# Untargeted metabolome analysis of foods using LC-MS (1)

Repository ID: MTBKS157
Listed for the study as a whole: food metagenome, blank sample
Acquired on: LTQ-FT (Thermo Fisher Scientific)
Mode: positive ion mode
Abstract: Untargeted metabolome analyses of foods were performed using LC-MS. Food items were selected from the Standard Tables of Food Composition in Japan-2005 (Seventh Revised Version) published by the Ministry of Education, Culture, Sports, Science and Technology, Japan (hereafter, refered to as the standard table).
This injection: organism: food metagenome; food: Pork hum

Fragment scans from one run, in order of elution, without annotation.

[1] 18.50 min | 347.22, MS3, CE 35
STRONG (>20%): [184.87]

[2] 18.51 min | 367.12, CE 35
STRONG (>20%): [204.98]

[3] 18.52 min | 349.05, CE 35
STRONG (>20%): [232.95	137.01]
MEDIUM (5-20%): [119.03]
WEAK (<5%): [336.84	313.15	136.02	109.95]

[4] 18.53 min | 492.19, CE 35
STRONG (>20%): [147.98]
MEDIUM (5-20%): [434.31	427.85	183.04]
WEAK (<5%): [474.59	455.19	419.46	401.80	389.72	371.82	367.11	344.80	330.36]

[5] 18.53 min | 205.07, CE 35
STRONG (>20%): [187.17	177.03	161.02	140.90]
MEDIUM (5-20%): [116.90	106.17	100.88]
WEAK (<5%): [188.37	163.91	143.06]

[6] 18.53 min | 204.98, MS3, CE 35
STRONG (>20%): [168.22]

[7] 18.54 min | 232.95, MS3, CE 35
STRONG (>20%): [96.82]

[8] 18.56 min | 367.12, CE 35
STRONG (>20%): [205.00]
WEAK (<5%): [206.17]

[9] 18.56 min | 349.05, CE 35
STRONG (>20%): [232.98	136.99]
MEDIUM (5-20%): [119.01]
WEAK (<5%): [109.96]

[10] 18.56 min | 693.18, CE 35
STRONG (>20%): [349.06]
MEDIUM (5-20%): [531.42	530.45	529.56	510.32	368.29]
WEAK (<5%): [657.56	511.21	509.40	367.25	347.21	232.99]

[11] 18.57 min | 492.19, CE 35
STRONG (>20%): [448.01	147.92]
MEDIUM (5-20%): [483.11	476.43	402.14	401.14	394.17	345.04	331.05	330.26]
WEAK (<5%): [473.74	413.35	404.01	403.03	398.01	372.04	367.66	328.73	310.30	263.18	183.13]

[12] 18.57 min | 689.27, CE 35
STRONG (>20%): [672.33	527.48]
MEDIUM (5-20%): [629.15]

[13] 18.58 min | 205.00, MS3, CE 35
STRONG (>20%): [183.27	57.30]

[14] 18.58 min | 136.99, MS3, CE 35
STRONG (>20%): [119.14]

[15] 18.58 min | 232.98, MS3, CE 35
STRONG (>20%): [96.94]
MEDIUM (5-20%): [68.96]
WEAK (<5%): [137.00]

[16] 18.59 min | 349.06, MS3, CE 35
STRONG (>20%): [233.02	136.82	110.06]

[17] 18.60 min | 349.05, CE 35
STRONG (>20%): [233.06	137.00]
MEDIUM (5-20%): [119.01]
WEAK (<5%): [109.96]

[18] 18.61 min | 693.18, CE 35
STRONG (>20%): [349.01]
MEDIUM (5-20%): [530.48]
WEAK (<5%): [531.40]

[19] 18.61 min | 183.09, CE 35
STRONG (>20%): [165.00	146.88]
MEDIUM (5-20%): [128.89]
WEAK (<5%): [141.89	110.97]

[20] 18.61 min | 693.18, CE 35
STRONG (>20%): [350.03	348.95]
WEAK (<5%): [644.12	543.24	532.17	531.18	512.23	511.47	510.84	509.39	370.22	346.23	233.95	232.81]

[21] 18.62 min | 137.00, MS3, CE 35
STRONG (>20%): [109.98	105.74]

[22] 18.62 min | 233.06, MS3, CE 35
STRONG (>20%): [96.89]
MEDIUM (5-20%): [136.97]

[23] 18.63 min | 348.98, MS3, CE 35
STRONG (>20%): [232.96	136.99]
MEDIUM (5-20%): [118.87]
WEAK (<5%): [109.99]

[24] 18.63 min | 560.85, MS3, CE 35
STRONG (>20%): [349.02]
MEDIUM (5-20%): [401.35	233.04]

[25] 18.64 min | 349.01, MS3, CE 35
STRONG (>20%): [233.14	137.01]
MEDIUM (5-20%): [118.89]
WEAK (<5%): [303.01	125.31	120.00	110.06]

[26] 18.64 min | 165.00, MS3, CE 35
STRONG (>20%): [146.96	128.94]
WEAK (<5%): [110.92	68.91]

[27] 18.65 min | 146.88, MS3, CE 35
STRONG (>20%): [128.93	111.06	68.93]
MEDIUM (5-20%): [134.05]
WEAK (<5%): [52.59]

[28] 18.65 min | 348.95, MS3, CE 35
STRONG (>20%): [136.98]
WEAK (<5%): [233.17]

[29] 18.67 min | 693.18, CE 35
STRONG (>20%): [348.95]
WEAK (<5%): [576.53	530.20	529.45	511.13	233.08]

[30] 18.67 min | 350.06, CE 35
STRONG (>20%): [234.07	137.93	136.97]
MEDIUM (5-20%): [233.00	119.02]
WEAK (<5%): [331.92	120.06	109.93]

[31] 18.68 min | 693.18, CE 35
STRONG (>20%): [348.95]
MEDIUM (5-20%): [349.95]
WEAK (<5%): [531.39	511.37	510.59	509.19	387.04	344.23	233.06]

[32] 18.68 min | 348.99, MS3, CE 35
STRONG (>20%): [233.00	137.00]
MEDIUM (5-20%): [118.92	110.03]
WEAK (<5%): [330.70]

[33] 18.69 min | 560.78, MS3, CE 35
STRONG (>20%): [525.73	349.00	232.97]
MEDIUM (5-20%): [547.53	542.96	526.74]
WEAK (<5%): [535.74]

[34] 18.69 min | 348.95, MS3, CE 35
STRONG (>20%): [136.98]
MEDIUM (5-20%): [330.71	232.84	119.18	109.97]
WEAK (<5%): [305.94]

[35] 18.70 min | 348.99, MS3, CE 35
STRONG (>20%): [233.05	136.99]
MEDIUM (5-20%): [118.90]
WEAK (<5%): [109.99]

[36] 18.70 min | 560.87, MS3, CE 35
STRONG (>20%): [542.97	348.96]
MEDIUM (5-20%): [276.52]
WEAK (<5%): [374.31	233.03	195.89]

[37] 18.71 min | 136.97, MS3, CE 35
STRONG (>20%): [136.89]

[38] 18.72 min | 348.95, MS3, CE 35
STRONG (>20%): [233.04	136.98]
MEDIUM (5-20%): [119.03	109.77	93.91]
WEAK (<5%): [260.23]

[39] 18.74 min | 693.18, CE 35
STRONG (>20%): [350.07	348.91]
WEAK (<5%): [685.60	676.31	658.15	590.19	558.23	540.57	539.89	532.15	531.21	519.92	512.20	511.27	482.27	387.03	371.38	369.36	346.06	250.87	233.85	233.06]

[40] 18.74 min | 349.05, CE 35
STRONG (>20%): [234.09	138.02	136.94]
MEDIUM (5-20%): [331.97	119.00]
WEAK (<5%): [291.91	120.00	110.04]

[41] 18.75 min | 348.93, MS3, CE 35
STRONG (>20%): [233.04	136.98]
MEDIUM (5-20%): [118.97	110.02]
WEAK (<5%): [230.52]

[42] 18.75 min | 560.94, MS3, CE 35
STRONG (>20%): [349.04]
MEDIUM (5-20%): [242.32]
WEAK (<5%): [430.78	407.32	233.18]

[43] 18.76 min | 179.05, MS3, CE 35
STRONG (>20%): [161.98]
WEAK (<5%): [75.94]

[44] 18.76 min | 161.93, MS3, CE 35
STRONG (>20%): [143.95]
MEDIUM (5-20%): [115.91]

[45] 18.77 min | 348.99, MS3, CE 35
STRONG (>20%): [137.07]
MEDIUM (5-20%): [233.11	136.05	119.08]
WEAK (<5%): [330.57]

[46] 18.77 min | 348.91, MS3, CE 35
STRONG (>20%): [233.04	137.10	109.91]

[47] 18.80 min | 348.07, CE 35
STRONG (>20%): [330.08	135.94]
MEDIUM (5-20%): [268.13]
WEAK (<5%): [341.67	250.08	215.12	118.94]

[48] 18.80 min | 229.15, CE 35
STRONG (>20%): [141.97]
MEDIUM (5-20%): [170.01	124.01]
WEAK (<5%): [126.00	113.99	113.32	69.90]

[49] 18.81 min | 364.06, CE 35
STRONG (>20%): [151.95]
WEAK (<5%): [354.55	346.25	345.18	135.04]

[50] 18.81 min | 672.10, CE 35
STRONG (>20%): [654.33	653.46	364.00	348.08	308.21]
MEDIUM (5-20%): [663.56	645.65	627.85	565.17	543.22	542.09	535.06	520.02	502.04	323.13	309.06	225.97]
WEAK (<5%): [572.96	564.22	509.84	507.17	330.06]

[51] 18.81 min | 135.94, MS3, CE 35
STRONG (>20%): [89.78]

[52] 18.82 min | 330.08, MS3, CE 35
STRONG (>20%): [136.04]
MEDIUM (5-20%): [250.07	227.13	218.99	202.33]
WEAK (<5%): [313.24	284.23	232.18	214.85	194.77	119.08	98.58]

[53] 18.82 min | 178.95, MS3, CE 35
STRONG (>20%): [161.91]
WEAK (<5%): [75.94]

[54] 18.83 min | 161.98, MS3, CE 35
STRONG (>20%): [143.96]
MEDIUM (5-20%): [115.91]

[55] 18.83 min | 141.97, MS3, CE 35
STRONG (>20%): [113.90	95.98	69.97]
MEDIUM (5-20%): [50.93]

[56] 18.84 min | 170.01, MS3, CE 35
STRONG (>20%): [141.95	113.97]
MEDIUM (5-20%): [152.05	123.79]
WEAK (<5%): [97.91]

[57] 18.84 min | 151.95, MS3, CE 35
STRONG (>20%): [134.95]
MEDIUM (5-20%): [136.06	108.81]

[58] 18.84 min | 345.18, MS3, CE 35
STRONG (>20%): [327.53	248.07	225.94	167.32]
MEDIUM (5-20%): [246.35	201.13]
WEAK (<5%): [328.35	159.31]

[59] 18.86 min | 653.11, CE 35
STRONG (>20%): [555.20	542.22]
MEDIUM (5-20%): [635.10	420.22	324.09	306.15]
WEAK (<5%): [537.43	524.12	518.05	500.05	444.13	330.16	323.47]

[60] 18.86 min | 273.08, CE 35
STRONG (>20%): [136.93]
WEAK (<5%): [199.07]

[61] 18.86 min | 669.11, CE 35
STRONG (>20%): [651.08	571.13	518.08	500.07	420.15	324.05]
MEDIUM (5-20%): [404.13	346.11	306.13]
WEAK (<5%): [652.21	633.13	570.52	557.88	554.71	553.18	540.25	494.98	477.27	402.20	322.19]

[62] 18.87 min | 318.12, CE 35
STRONG (>20%): [181.98	136.97]
WEAK (<5%): [165.03]

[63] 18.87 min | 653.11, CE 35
STRONG (>20%): [636.20	556.23	555.24	542.09	330.13	324.01]
MEDIUM (5-20%): [635.12	543.14	518.09	501.16	420.24	325.01	307.07	306.21]
WEAK (<5%): [524.13	500.00	444.06	421.27	403.12	348.19	331.30	212.92]
